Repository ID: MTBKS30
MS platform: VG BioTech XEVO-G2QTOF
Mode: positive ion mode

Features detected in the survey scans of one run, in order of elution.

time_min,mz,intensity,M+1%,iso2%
2.83,341.087,5.8e2,-,-
2.83,736.159,7.5e2,40,-
2.83,735.142,3.4e2,-,-
2.84,137.060,4.7e2,-,-
2.84,706.159,4.5e2,-,-
2.84,726.219,8.5e2,-,-
2.84,762.108,4.5e2,-,-
2.84,394.585,3.6e2,-,-
2.84,712.210,3.1e2,-,-
2.84,1418.422,5.2e2,-,-
2.84,341.082,6.9e2,-,-
2.84,1419.377,5.5e2,-,-
2.84,174.092,4.2e2,-,-
2.84,356.111,3.5e2,-,-
2.85,190.086,6.8e2,15,-
2.85,693.191,5.6e2,26,-
2.85,1415.402,4.9e2,-,-
2.85,1089.753,4.2e2,132,-
2.85,736.658,8.0e2,58,-
2.85,337.093,6.8e2,23,-
2.85,1089.738,4.4e2,127,-
2.85,469.108,4.2e2,38,-
2.85,1088.740,3.1e2,-,-
2.85,519.132,3.1e2,-,-
2.85,601.093,3.6e2,-,-
2.85,735.656,7.2e2,-,-
2.85,518.144,6.1e2,-,-
2.85,356.102,4.7e2,-,-
2.86,1420.406,3.2e2,-,-
2.86,1416.375,6.1e2,-,-
2.86,723.167,4.3e2,-,-
2.86,1090.772,4.0e2,-,-
2.86,748.158,3.8e2,-,-
2.86,1444.340,3.6e2,-,-
2.86,734.642,3.6e2,-,-
2.86,501.142,3.2e2,-,-
2.86,341.065,5.4e2,-,-
2.86,341.080,4.5e2,-,-
2.86,709.694,4.2e2,-,-
2.86,1443.349,3.1e2,110,-
